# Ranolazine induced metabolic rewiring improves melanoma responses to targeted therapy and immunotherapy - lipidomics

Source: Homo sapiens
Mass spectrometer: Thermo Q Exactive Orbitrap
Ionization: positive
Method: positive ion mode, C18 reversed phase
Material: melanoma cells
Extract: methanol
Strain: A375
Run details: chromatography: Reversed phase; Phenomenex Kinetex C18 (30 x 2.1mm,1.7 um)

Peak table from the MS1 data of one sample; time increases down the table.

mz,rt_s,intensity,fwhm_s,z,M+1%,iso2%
560.789,14,1.4e6,5,-,-,-
398.779,14,1.4e6,4,-,-,-
456.738,14,1.3e6,4,-,-,-
394.785,14,1.3e6,4,-,-,-
536.744,14,1.3e6,4,-,-,-
336.827,14,1.2e6,4,-,-,-
191.040,14,1.2e6,7,-,-,-
203.053,14,1.2e6,6,-,-,-
217.105,14,1.2e6,6,-,-,-
273.962,14,1.2e6,5,-,-,-
480.783,14,1.1e6,5,-,-,-
476.789,14,1.1e6,5,-,-,-
224.904,14,1.0e6,5,-,-,-
362.785,14,9.7e5,7,-,-,-
360.788,14,9.4e5,7,-,-,-
618.747,14,9.2e5,5,-,-,-
400.806,14,8.9e5,8,-,-,-
329.923,14,7.7e5,5,-,-,-
258.865,14,7.6e5,5,-,-,-
414.736,14,7.3e5,6,-,-,-
226.045,14,7.2e5,7,-,-,-
164.029,14,7.0e5,8,-,-,-
296.821,14,7.0e5,7,-,-,-
620.744,14,6.8e5,5,-,-,-
356.777,14,5.5e5,6,-,-,-
274.964,14,5.5e5,6,-,-,-
205.068,14,5.1e5,5,-,-,-
402.803,14,5.1e5,8,-,-,-
261.131,14,5.0e5,7,-,-,-
354.780,14,4.8e5,7,-,-,-
420.743,14,4.7e5,7,-,-,-
412.738,14,4.6e5,6,-,-,-
424.785,14,4.5e5,7,-,-,-
169.986,14,3.9e5,5,-,-,-
320.866,14,3.7e5,11,-,-,-
343.954,14,3.6e5,7,-,-,-
298.818,14,3.6e5,7,-,-,-
166.086,14,3.5e5,10,-,-,-
418.746,14,3.4e5,7,-,-,-
244.954,15,4.2e7,7,1,4,32
